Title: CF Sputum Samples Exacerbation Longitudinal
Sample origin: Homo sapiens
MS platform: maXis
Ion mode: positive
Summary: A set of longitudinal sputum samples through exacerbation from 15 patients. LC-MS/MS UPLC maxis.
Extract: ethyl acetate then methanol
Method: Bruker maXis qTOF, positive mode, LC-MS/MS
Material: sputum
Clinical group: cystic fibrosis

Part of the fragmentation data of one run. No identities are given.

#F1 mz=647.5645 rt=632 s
Mass | 647.5673 | 226.9547 | 200.9541 | 282.2931 | 242.9288 | 265.2734 | 330.8917 | 398.8784 | 282.3197 | 310.0047
norm. int. | 1000 | 828 | 391 | 330 | 315 | 310 | 310 | 305 | 300 | 300

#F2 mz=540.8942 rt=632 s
Mass | 200.9552 | 197.9765 | 202.9565 | 537.6229 | 135.0063 | 270.9763 | 472.2347 | 123.0397 | 279.1486 | 282.3365
norm. int. | 1000 | 433 | 406 | 349 | 291 | 238 | 226 | 222 | 215 | 211

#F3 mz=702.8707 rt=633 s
Mass | 226.9542 | 362.9318 | 294.9436 | 158.9656 | 430.9268 | 337.2777 | 340.3003 | 437.2078 | 352.8985 | 530.4520
norm. int. | 1000 | 278 | 160 | 140 | 130 | 88 | 77 | 77 | 74 | 73

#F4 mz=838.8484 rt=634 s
Mass | 430.9191 | 226.9537 | 362.9326 | 294.9436 | 158.9658 | 498.9106 | 278.1785 | 591.0407 | 566.9006 | 562.8200
norm. int. | 1000 | 862 | 701 | 399 | 325 | 315 | 221 | 221 | 215 | 211

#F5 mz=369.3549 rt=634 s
Mass | 107.0837 | 121.1003 | 147.1168 | 204.1889 | 161.1342 | 109.1050 | 133.1032 | 215.1756 | 238.8884 | 281.1039
norm. int. | 1000 | 1000 | 675 | 649 | 573 | 539 | 539 | 539 | 530 | 487

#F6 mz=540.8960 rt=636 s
Mass | 200.9541 | 135.0046 | 158.9631 | 538.6079 | 537.6093 | 435.1877 | 226.9552 | 266.1656 | 181.0874 | 119.0851
norm. int. | 1000 | 442 | 405 | 348 | 326 | 281 | 270 | 247 | 243 | 232

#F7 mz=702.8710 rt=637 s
Mass | 226.9539 | 294.9446 | 362.9256 | 158.9667 | 430.9180 | 339.2926 | 360.2643 | 293.1594 | 123.0463 | 381.2041
norm. int. | 1000 | 319 | 301 | 284 | 245 | 148 | 110 | 108 | 93 | 93

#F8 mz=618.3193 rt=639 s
Mass | 521.2305 | 523.2296 | 315.0608 | 333.0681 | 522.2319 | 334.0722 | 524.2309 | 335.0738 | 317.0541 | 577.2994
norm. int. | 1000 | 735 | 321 | 265 | 234 | 208 | 187 | 177 | 168 | 150

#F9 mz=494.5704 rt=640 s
Mass | 494.5733 | 221.1585 | 135.0019 | 116.0575 | 381.1963 | 492.2988 | 226.9488 | 402.2521 | 491.4337 | 420.8636
norm. int. | 1000 | 142 | 137 | 135 | 124 | 115 | 113 | 110 | 110 | 106

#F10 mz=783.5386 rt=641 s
Mass | 647.5636 | 648.5690 | 226.9534 | 184.0737 | 158.9710 | 649.5729 | 721.4716 | 378.9092 | 265.9578 | 535.8884
norm. int. | 1000 | 786 | 443 | 409 | 382 | 315 | 270 | 198 | 176 | 176

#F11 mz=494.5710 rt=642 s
Mass | 494.5697 | 436.4923 | 357.1607 | 241.9991 | 158.9693 | 243.2484 | 240.9105 | 262.9124 | 181.0553 | 228.2706
norm. int. | 1000 | 94 | 93 | 90 | 87 | 86 | 84 | 84 | 81 | 81

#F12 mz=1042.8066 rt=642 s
Mass | 498.9036 | 566.8923 | 226.9538 | 618.8323 | 702.8552 | 430.9227 | 129.9875 | 770.8515 | 648.5455 | 631.6514
norm. int. | 1000 | 820 | 688 | 539 | 531 | 523 | 492 | 492 | 484 | 469

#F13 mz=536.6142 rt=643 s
Mass | 536.6190 | 129.9891 | 197.9719 | 158.9672 | 200.9569 | 275.1628 | 468.3202 | 282.2931 | 330.2549 | 284.3331
norm. int. | 1000 | 478 | 377 | 304 | 279 | 246 | 239 | 228 | 228 | 214

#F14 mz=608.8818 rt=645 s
Mass | 200.9547 | 226.9536 | 201.9540 | 521.5995 | 265.9668 | 266.9673 | 571.8646 | 336.9345 | 270.9849 | 97.1038
norm. int. | 1000 | 365 | 292 | 289 | 273 | 255 | 228 | 210 | 195 | 185

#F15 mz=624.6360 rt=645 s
Mass | 624.6346 | 311.2984 | 158.9652 | 340.3525 | 254.2939 | 622.0529 | 226.9542 | 216.9283 | 135.0065 | 282.9823
norm. int. | 1000 | 678 | 586 | 539 | 380 | 369 | 336 | 302 | 230 | 210

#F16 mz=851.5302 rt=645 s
Mass | 226.9540 | 158.9632 | 647.5661 | 404.9159 | 514.9047 | 780.5582 | 184.0731 | 150.1337 | 294.9648 | 376.9611
norm. int. | 1000 | 350 | 288 | 271 | 207 | 172 | 153 | 148 | 145 | 145

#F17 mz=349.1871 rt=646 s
Mass | 349.1875 | 347.1681 | 123.0463 | 292.1448 | 258.2669 | 336.3151 | 319.1239 | 346.3269
norm. int. | 1000 | 150 | 142 | 142 | 111 | 98 | 72 | 41

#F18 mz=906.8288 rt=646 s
Mass | 430.9181 | 362.9308 | 498.8966 | 634.8875 | 226.9531 | 566.9011 | 283.0229 | 294.9529 | 265.1049 | 394.8898
norm. int. | 1000 | 673 | 486 | 374 | 360 | 306 | 302 | 255 | 237 | 223

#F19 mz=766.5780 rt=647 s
Mass | 226.9500 | 184.0741 | 766.5872 | 707.5057 | 164.0085 | 362.9292 | 294.9428 | 763.5323 | 311.9440 | 146.9832
norm. int. | 1000 | 798 | 476 | 460 | 401 | 381 | 341 | 317 | 282 | 274

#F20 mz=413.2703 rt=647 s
Mass | 150.1313 | 140.9617 | 275.1133 | 151.1303 | 277.1008 | 371.1650 | 219.8522 | 280.1004 | 301.1425 | 230.9334
norm. int. | 1000 | 513 | 455 | 325 | 325 | 279 | 273 | 273 | 234 | 221

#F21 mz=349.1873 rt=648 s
Mass | 349.1867 | 154.9736 | 291.2407 | 146.9272 | 136.1141 | 177.1136 | 249.1566 | 262.1546 | 240.0587
norm. int. | 1000 | 204 | 140 | 132 | 125 | 125 | 112 | 112 | 77

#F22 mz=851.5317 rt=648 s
Mass | 226.9559 | 447.9176 | 184.0767 | 158.9677 | 692.8127 | 242.9164 | 341.0324 | 276.9484 | 545.8488 | 634.2751
norm. int. | 1000 | 334 | 298 | 273 | 221 | 193 | 191 | 188 | 185 | 180

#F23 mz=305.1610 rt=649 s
Mass | 305.1600 | 212.2393 | 91.0567 | 291.1966 | 213.2442 | 263.1577 | 289.1760 | 111.9080
norm. int. | 1000 | 349 | 231 | 200 | 169 | 118 | 90 | 24

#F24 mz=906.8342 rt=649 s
Mass | 362.9335 | 430.9165 | 498.9034 | 647.5698 | 566.8978 | 226.9559 | 767.5796 | 281.1339 | 282.1058 | 158.9640
norm. int. | 1000 | 735 | 443 | 348 | 280 | 261 | 228 | 222 | 212 | 206

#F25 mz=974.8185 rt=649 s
Mass | 430.9153 | 566.9001 | 498.9104 | 349.1660 | 768.5965 | 362.9270 | 362.9492 | 283.0191 | 226.9543 | 499.9188
norm. int. | 1000 | 903 | 623 | 503 | 446 | 400 | 400 | 383 | 354 | 326

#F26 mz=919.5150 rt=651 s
Mass | 226.9538 | 158.9642 | 692.8428 | 472.9064 | 582.8767 | 362.9400 | 782.5198 | 296.1623 | 757.7554 | 294.9444
norm. int. | 1000 | 368 | 234 | 231 | 195 | 176 | 170 | 165 | 162 | 157

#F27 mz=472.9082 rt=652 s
Mass | 200.9539 | 129.9887 | 135.0046 | 164.9477 | 131.9965 | 120.0186 | 158.9656 | 415.3658 | 266.8706 | 123.0375
norm. int. | 1000 | 427 | 366 | 362 | 302 | 289 | 271 | 246 | 237 | 228

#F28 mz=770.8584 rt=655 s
Mass | 226.9531 | 184.0753 | 362.9322 | 430.9178 | 294.9466 | 709.5406 | 158.9645 | 767.5699 | 766.5767 | 498.9183
norm. int. | 1000 | 583 | 397 | 382 | 290 | 253 | 139 | 130 | 114 | 113

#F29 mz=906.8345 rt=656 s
Mass | 430.9190 | 226.9540 | 498.8997 | 362.9314 | 294.9532 | 494.5645 | 431.9206 | 410.4522 | 770.5126 | 309.9857
norm. int. | 1000 | 826 | 507 | 434 | 337 | 337 | 243 | 222 | 212 | 205

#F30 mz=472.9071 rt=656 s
Mass | 135.0044 | 200.9524 | 471.3340 | 90.9750 | 198.9616 | 132.9907 | 137.1190 | 158.9652 | 268.3030 | 292.0190
norm. int. | 1000 | 709 | 595 | 475 | 462 | 386 | 380 | 361 | 342 | 342

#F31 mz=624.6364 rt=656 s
Mass | 624.6311 | 226.9543 | 216.9266 | 200.9521 | 340.3613 | 275.0539 | 282.3176 | 477.9956 | 622.0307 | 430.9195
norm. int. | 1000 | 791 | 349 | 335 | 319 | 259 | 259 | 249 | 239 | 213

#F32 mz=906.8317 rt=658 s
Mass | 498.9117 | 430.9209 | 226.9508 | 362.9279 | 769.5798 | 828.7739 | 775.5208 | 519.2723 | 352.9023 | 568.8987
norm. int. | 1000 | 933 | 738 | 528 | 441 | 420 | 359 | 323 | 318 | 318

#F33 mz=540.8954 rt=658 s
Mass | 200.9542 | 264.2715 | 282.2808 | 265.2731 | 135.0038 | 492.5523 | 252.2726 | 537.6002 | 538.6177 | 226.9563
norm. int. | 1000 | 573 | 309 | 224 | 212 | 210 | 208 | 208 | 189 | 167

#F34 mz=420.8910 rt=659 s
Mass | 216.9214 | 419.2827 | 135.1198 | 240.9754 | 419.1954 | 129.9897 | 158.9653 | 353.2690 | 353.1790 | 123.0419
norm. int. | 1000 | 652 | 462 | 430 | 392 | 374 | 374 | 367 | 348 | 316

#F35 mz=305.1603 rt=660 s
Mass | 91.0548 | 305.1616 | 212.2373 | 108.9155 | 289.1252 | 92.0602 | 213.2365 | 284.1184 | 266.0032 | 246.1499
norm. int. | 1000 | 875 | 822 | 368 | 355 | 329 | 309 | 290 | 243 | 237

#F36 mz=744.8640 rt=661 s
Mass | 184.0747 | 605.5604 | 226.9520 | 270.9799 | 200.9577 | 742.5789 | 336.9282 | 185.0814 | 742.6202 | 265.9659
norm. int. | 1000 | 464 | 460 | 318 | 287 | 245 | 243 | 198 | 171 | 167

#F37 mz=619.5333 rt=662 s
Mass | 619.5341 | 190.9341 | 226.9623 | 200.9526 | 158.9658 | 209.0780 | 264.1142 | 437.0913 | 129.9897 | 281.9320
norm. int. | 1000 | 138 | 111 | 106 | 101 | 99 | 99 | 99 | 97 | 97

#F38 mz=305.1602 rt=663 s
Mass | 305.1584 | 91.0582 | 290.1888 | 159.0936 | 212.2437 | 264.1336 | 263.1480
norm. int. | 1000 | 595 | 307 | 288 | 268 | 235 | 216

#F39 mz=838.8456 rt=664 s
Mass | 430.9184 | 362.9290 | 226.9546 | 498.9098 | 566.8945 | 431.9251 | 304.9778 | 770.4982 | 294.9401 | 706.4739
norm. int. | 1000 | 975 | 770 | 354 | 277 | 258 | 208 | 208 | 197 | 178

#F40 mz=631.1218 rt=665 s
Mass | 226.9546 | 158.9650 | 561.4847 | 629.3923 | 365.1880 | 421.2189 | 629.5252 | 135.0019 | 238.2521 | 562.4518
norm. int. | 1000 | 312 | 151 | 149 | 147 | 141 | 128 | 124 | 116 | 116

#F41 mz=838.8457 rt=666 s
Mass | 430.9210 | 362.9296 | 226.9529 | 705.4369 | 704.4336 | 495.5808 | 243.9504 | 494.5603 | 772.5253 | 770.5574
norm. int. | 1000 | 776 | 396 | 329 | 242 | 128 | 122 | 115 | 115 | 114

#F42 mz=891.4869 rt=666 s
Mass | 226.9534 | 294.9413 | 494.5776 | 495.5852 | 619.5483 | 160.9718 | 503.3734 | 627.5366 | 619.5402 | 850.8163
norm. int. | 1000 | 325 | 233 | 151 | 122 | 110 | 110 | 108 | 106 | 103

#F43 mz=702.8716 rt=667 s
Mass | 226.9538 | 362.9314 | 158.9667 | 339.2918 | 430.9265 | 227.9564 | 385.1934 | 480.8280 | 184.0745 | 97.1018
norm. int. | 1000 | 227 | 104 | 100 | 94 | 74 | 73 | 68 | 66 | 65

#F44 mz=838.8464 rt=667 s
Mass | 430.9193 | 226.9531 | 362.9301 | 704.4302 | 498.9107 | 294.9378 | 705.4301 | 706.4496 | 292.1245 | 404.9149
norm. int. | 1000 | 852 | 830 | 534 | 349 | 261 | 207 | 158 | 150 | 146

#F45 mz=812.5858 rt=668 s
Mass | 150.1288 | 404.9179 | 226.9562 | 200.9553 | 151.1303 | 336.9247 | 810.6088 | 683.4976 | 418.9469 | 149.1210
norm. int. | 1000 | 410 | 289 | 286 | 235 | 225 | 217 | 195 | 175 | 165

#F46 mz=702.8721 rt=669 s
Mass | 226.9539 | 362.9315 | 158.9653 | 430.9205 | 339.2849 | 227.9548 | 294.9400 | 200.9541 | 211.2129 | 216.9229
norm. int. | 1000 | 240 | 169 | 99 | 88 | 84 | 78 | 75 | 59 | 54

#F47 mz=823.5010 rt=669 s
Mass | 226.9539 | 158.9646 | 184.0736 | 502.8734 | 820.6200 | 619.5421 | 621.5434 | 756.5588 | 495.5630 | 757.5746
norm. int. | 1000 | 398 | 169 | 163 | 154 | 131 | 123 | 110 | 107 | 99

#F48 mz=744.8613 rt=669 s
Mass | 200.9526 | 184.0760 | 605.5584 | 336.9330 | 270.9723 | 472.9122 | 404.9154 | 430.9178 | 684.5192 | 401.9345
norm. int. | 1000 | 915 | 529 | 401 | 377 | 289 | 258 | 249 | 243 | 237

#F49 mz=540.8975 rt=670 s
Mass | 200.9547 | 129.9890 | 106.0906 | 539.3031 | 493.5475 | 329.2610 | 150.1288 | 135.0041 | 282.1727 | 410.0048
norm. int. | 1000 | 386 | 332 | 303 | 295 | 291 | 253 | 249 | 241 | 237

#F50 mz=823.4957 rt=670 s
Mass | 226.9539 | 158.9669 | 430.9137 | 620.5407 | 184.0733 | 697.4653 | 821.5887 | 472.9226 | 185.0863 | 352.9060
norm. int. | 1000 | 516 | 326 | 326 | 277 | 277 | 260 | 225 | 218 | 214

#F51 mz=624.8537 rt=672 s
Mass | 226.9515 | 311.2922 | 158.9667 | 135.0088 | 218.9354 | 340.3728 | 622.0411 | 227.9610 | 129.0678 | 230.9455
norm. int. | 1000 | 515 | 421 | 386 | 342 | 332 | 307 | 297 | 277 | 272

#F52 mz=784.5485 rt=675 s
Mass | 122.0975 | 226.9560 | 607.3875 | 663.4551 | 124.0893 | 184.0721 | 723.5014 | 123.0939 | 664.4721 | 724.5233
norm. int. | 1000 | 226 | 199 | 191 | 186 | 163 | 159 | 134 | 121 | 118

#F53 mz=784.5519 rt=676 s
Mass | 122.0967 | 184.0746 | 123.0954 | 607.3996 | 226.9529 | 664.4656 | 124.0892 | 663.4575 | 107.0713 | 362.9375
norm. int. | 1000 | 237 | 202 | 197 | 175 | 139 | 136 | 127 | 123 | 117

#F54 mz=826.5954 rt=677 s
Mass | 164.1450 | 226.9540 | 757.5646 | 162.1278 | 184.0793 | 756.5582 | 165.1451 | 404.9109 | 362.9255 | 158.9648
norm. int. | 1000 | 273 | 267 | 245 | 231 | 202 | 196 | 182 | 172 | 156

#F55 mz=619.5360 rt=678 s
Mass | 619.5333 | 226.9551 | 265.9610 | 282.3198 | 135.0034 | 617.4983 | 254.2749 | 401.9528 | 158.9636 | 216.9258
norm. int. | 1000 | 618 | 503 | 452 | 439 | 401 | 388 | 382 | 376 | 357

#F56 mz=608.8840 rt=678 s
Mass | 200.9547 | 336.9335 | 226.9516 | 270.9838 | 534.8753 | 158.9656 | 283.3206 | 216.9288 | 282.3146 | 606.5591
norm. int. | 1000 | 436 | 228 | 190 | 154 | 138 | 115 | 111 | 111 | 109

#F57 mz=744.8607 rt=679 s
Mass | 336.9333 | 472.9057 | 226.9547 | 430.9172 | 742.5790 | 404.9147 | 184.0735 | 605.5539 | 540.8895 | 401.9389
norm. int. | 1000 | 614 | 476 | 453 | 446 | 431 | 412 | 405 | 330 | 307

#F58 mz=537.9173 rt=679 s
Mass | 200.9541 | 226.9497 | 129.9858 | 265.9626 | 197.9775 | 135.0019 | 161.0197 | 278.1852 | 381.1846 | 298.3034
norm. int. | 1000 | 667 | 440 | 424 | 292 | 259 | 230 | 222 | 222 | 218

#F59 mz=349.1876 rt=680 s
Mass | 349.1853 | 293.1731 | 274.1272 | 189.1344 | 265.1340
norm. int. | 1000 | 284 | 264 | 218 | 213

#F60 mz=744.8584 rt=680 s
Mass | 336.9316 | 184.0754 | 226.9512 | 742.5819 | 265.9657 | 200.9531 | 472.9033 | 404.9166 | 684.5306 | 705.4745
norm. int. | 1000 | 926 | 667 | 424 | 406 | 368 | 362 | 282 | 246 | 246
